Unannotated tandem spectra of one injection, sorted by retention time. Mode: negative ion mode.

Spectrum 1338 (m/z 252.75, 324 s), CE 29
**dominant (> 60 %)** 233.28, 251.14
**minor (5–25 %)** 232.15, 234.11
**trace (≤ 5 %)** 181.09, 243.82

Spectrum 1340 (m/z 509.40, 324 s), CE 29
**dominant (> 60 %)** 253.33, 254.30
**trace (≤ 5 %)** 252.51

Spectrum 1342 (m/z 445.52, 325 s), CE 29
**dominant (> 60 %)** 313.20
**major (25–60 %)** 415.35
**minor (5–25 %)** 190.97, 295.30, 314.26, 331.19, 416.44, 427.43, 428.50
**trace (≤ 5 %)** 277.30, 332.30

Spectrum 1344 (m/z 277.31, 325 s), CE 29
**dominant (> 60 %)** 233.22
**major (25–60 %)** 259.12, 275.18
**minor (5–25 %)** 179.08, 234.32
**trace (≤ 5 %)** 257.21, 260.21

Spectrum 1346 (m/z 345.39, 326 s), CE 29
**dominant (> 60 %)** 313.26
**major (25–60 %)** 331.28
**minor (5–25 %)** 314.25, 332.22
**trace (≤ 5 %)** 327.22

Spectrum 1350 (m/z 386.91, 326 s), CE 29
**dominant (> 60 %)** 325.16
**major (25–60 %)** 371.28
**minor (5–25 %)** 283.32, 354.51, 355.25, 368.39, 369.32, 372.27
**trace (≤ 5 %)** 133.02, 297.23, 298.17, 333.39, 342.45, 343.53, 345.28, 353.41, 356.28, 373.09

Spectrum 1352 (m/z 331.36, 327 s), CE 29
**dominant (> 60 %)** 313.32
**minor (5–25 %)** 314.28, 331.29

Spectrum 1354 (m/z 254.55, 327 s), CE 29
**dominant (> 60 %)** 254.39
**minor (5–25 %)** 160.90, 208.98, 210.94, 234.44, 235.17, 236.18, 237.12
**trace (≤ 5 %)** 82.98, 180.81, 191.02, 209.98, 223.12, 233.25, 237.86

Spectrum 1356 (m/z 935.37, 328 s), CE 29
**dominant (> 60 %)** 657.21
**major (25–60 %)** 379.20, 397.23, 675.44
**minor (5–25 %)** 277.29, 656.50
**trace (≤ 5 %)** 287.10, 305.18, 415.19, 565.53, 674.82

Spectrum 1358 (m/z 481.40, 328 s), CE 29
**dominant (> 60 %)** 244.95
**minor (5–25 %)** 152.89, 226.87, 245.92, 253.13
**trace (≤ 5 %)** 254.09, 409.47

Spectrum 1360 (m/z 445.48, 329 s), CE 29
**dominant (> 60 %)** 313.22
**major (25–60 %)** 415.41
**minor (5–25 %)** 190.99, 295.24, 314.27, 331.19, 416.42, 427.35, 428.42
**trace (≤ 5 %)** 332.28

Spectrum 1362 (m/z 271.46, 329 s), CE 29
**dominant (> 60 %)** 225.11
**minor (5–25 %)** 226.11
**trace (≤ 5 %)** 253.18

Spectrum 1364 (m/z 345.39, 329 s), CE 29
**dominant (> 60 %)** 313.25
**major (25–60 %)** 331.18
**minor (5–25 %)** 314.29, 332.29

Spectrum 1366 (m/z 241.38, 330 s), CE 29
**dominant (> 60 %)** 225.13, 241.11
**major (25–60 %)** 181.05
**minor (5–25 %)** 197.10, 223.05
**trace (≤ 5 %)** 222.36, 224.00

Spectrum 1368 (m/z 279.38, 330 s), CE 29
**dominant (> 60 %)** 261.16
**minor (5–25 %)** 242.98, 259.21, 262.12
**trace (≤ 5 %)** 279.18

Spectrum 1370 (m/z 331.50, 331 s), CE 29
**dominant (> 60 %)** 313.36
**minor (5–25 %)** 314.36, 331.28

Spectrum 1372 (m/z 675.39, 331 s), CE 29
**dominant (> 60 %)** 397.17
**major (25–60 %)** 415.16
**minor (5–25 %)** 235.08, 305.15
**trace (≤ 5 %)** 277.27, 287.08

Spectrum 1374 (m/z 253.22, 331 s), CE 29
**dominant (> 60 %)** 160.82, 209.17, 221.12, 234.45, 235.27
**major (25–60 %)** 197.00, 207.22, 208.05, 220.19, 236.64, 253.25
**minor (5–25 %)** 98.10, 112.72, 114.88, 123.16, 141.28, 162.13, 166.20, 169.25, 178.85, 180.92, 183.13, 187.65, 193.03, 195.95, 202.94, 210.23, 222.82, 225.23, 226.43, 227.24, 233.30, 238.97
**trace (≤ 5 %)** 82.78, 191.01, 224.29

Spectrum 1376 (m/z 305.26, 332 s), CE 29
**dominant (> 60 %)** 287.20

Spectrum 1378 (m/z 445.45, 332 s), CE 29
**dominant (> 60 %)** 313.20
**major (25–60 %)** 415.31
**minor (5–25 %)** 191.05, 295.22, 314.33, 331.26, 416.36, 427.46, 428.47
**trace (≤ 5 %)** 332.25

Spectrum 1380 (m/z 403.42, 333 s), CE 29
**dominant (> 60 %)** 313.26, 387.35
**major (25–60 %)** 388.36
**minor (5–25 %)** 148.95, 314.22, 331.30
**trace (≤ 5 %)** 332.30

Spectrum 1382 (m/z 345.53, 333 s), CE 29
**dominant (> 60 %)** 313.30
**major (25–60 %)** 331.28
**minor (5–25 %)** 314.26, 332.28

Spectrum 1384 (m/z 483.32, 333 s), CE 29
**dominant (> 60 %)** 255.26
**minor (5–25 %)** 152.91, 226.87, 256.33
**trace (≤ 5 %)** 391.18

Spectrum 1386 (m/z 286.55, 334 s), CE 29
**dominant (> 60 %)** 239.20
**major (25–60 %)** 266.46, 286.40
**minor (5–25 %)** 148.96, 200.39, 203.30, 240.21, 245.09, 265.55, 267.25, 268.04, 269.27
**trace (≤ 5 %)** 173.19, 192.96, 198.87, 217.28, 227.09, 241.45, 242.24, 242.99, 255.14

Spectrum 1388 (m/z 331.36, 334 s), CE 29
**dominant (> 60 %)** 313.37
**minor (5–25 %)** 314.35, 331.35

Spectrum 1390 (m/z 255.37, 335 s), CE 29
**dominant (> 60 %)** 255.15
**minor (5–25 %)** 237.11
**trace (≤ 5 %)** 238.22

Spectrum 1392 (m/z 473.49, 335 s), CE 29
**dominant (> 60 %)** 473.43
**minor (5–25 %)** 204.98, 457.39, 458.29
**trace (≤ 5 %)** 206.10, 267.14, 401.47, 416.23, 443.27, 444.35, 459.35

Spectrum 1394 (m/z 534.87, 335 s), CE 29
**dominant (> 60 %)** 235.03, 299.34, 473.41
**major (25–60 %)** 403.39, 517.48
**minor (5–25 %)** 254.20, 255.26, 274.87, 281.28, 297.22, 359.27, 401.41, 402.57, 415.52, 443.51, 444.82, 462.51, 489.67, 491.50, 496.12, 502.64, 505.36, 515.36, 516.59, 519.19, 535.21
**trace (≤ 5 %)** 197.07, 251.24, 279.17, 390.98, 457.25, 457.91, 477.32, 486.26, 503.58, 508.11

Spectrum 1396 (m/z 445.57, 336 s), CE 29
**dominant (> 60 %)** 313.36
**major (25–60 %)** 415.40
**minor (5–25 %)** 191.04, 295.42, 314.37, 331.29, 416.38, 427.35, 428.42
**trace (≤ 5 %)** 332.30

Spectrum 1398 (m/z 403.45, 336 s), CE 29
**dominant (> 60 %)** 313.24, 387.39
**major (25–60 %)** 388.34
**minor (5–25 %)** 148.90, 314.32, 331.24
**trace (≤ 5 %)** 332.27, 385.43

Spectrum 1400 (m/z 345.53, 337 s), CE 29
**dominant (> 60 %)** 313.32
**major (25–60 %)** 331.34
**minor (5–25 %)** 314.28, 332.30

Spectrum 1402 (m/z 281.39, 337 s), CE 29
**dominant (> 60 %)** 263.14, 281.07
**minor (5–25 %)** 218.91, 237.04, 251.28, 264.24
**trace (≤ 5 %)** 82.95, 96.96, 149.75, 183.30, 234.44, 235.08, 261.25

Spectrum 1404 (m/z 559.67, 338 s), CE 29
**dominant (> 60 %)** 427.42
**major (25–60 %)** 428.46

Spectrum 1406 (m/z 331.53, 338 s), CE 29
**dominant (> 60 %)** 313.33
**major (25–60 %)** 331.37
**minor (5–25 %)** 314.31

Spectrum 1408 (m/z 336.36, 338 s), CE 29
**dominant (> 60 %)** 317.14
**major (25–60 %)** 315.23, 315.96, 318.05, 318.97, 319.60
**minor (5–25 %)** 191.07, 215.12, 235.09, 259.29, 261.27, 262.25, 264.97, 280.41, 291.36, 295.34, 297.20, 303.35, 304.34, 305.16, 307.51, 320.31, 322.33, 336.22
**trace (≤ 5 %)** 96.75, 98.67, 177.28, 183.08, 234.22, 238.38, 267.84, 268.54, 273.27, 279.25, 294.35, 333.43

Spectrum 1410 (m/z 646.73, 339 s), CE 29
**dominant (> 60 %)** 627.67
**major (25–60 %)** 365.44, 390.51, 616.82, 628.65
**minor (5–25 %)** 263.12, 347.44, 364.46, 366.39, 391.41, 392.43, 406.44, 598.78, 614.81, 615.95, 617.86, 629.78
**trace (≤ 5 %)** 237.35, 264.17, 367.47, 389.85, 407.49, 599.78

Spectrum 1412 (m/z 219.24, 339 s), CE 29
**dominant (> 60 %)** 219.16
**major (25–60 %)** 132.89
**minor (5–25 %)** 133.96, 146.89, 148.04
**trace (≤ 5 %)** 134.94, 148.92, 161.96, 176.10, 189.01, 190.10, 190.99, 203.02, 203.95, 205.10

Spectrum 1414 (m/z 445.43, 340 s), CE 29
**dominant (> 60 %)** 313.39
**major (25–60 %)** 415.43
**minor (5–25 %)** 191.04, 295.36, 314.35, 331.30, 416.48, 427.38, 428.36
**trace (≤ 5 %)** 332.36

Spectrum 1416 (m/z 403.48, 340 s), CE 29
**dominant (> 60 %)** 313.38, 387.30
**major (25–60 %)** 388.27
**minor (5–25 %)** 148.91, 314.35, 331.34
**trace (≤ 5 %)** 332.36, 385.26

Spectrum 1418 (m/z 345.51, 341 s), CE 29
**dominant (> 60 %)** 313.31
**major (25–60 %)** 331.29
**minor (5–25 %)** 314.29, 332.23

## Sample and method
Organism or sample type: Nicotiana tabacum
This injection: strain: White Burley; method: LC-MS negative ion mode, Thermo LTQ; material: leaf
Project: M-CMV infected Nicotiana tabacum
Repository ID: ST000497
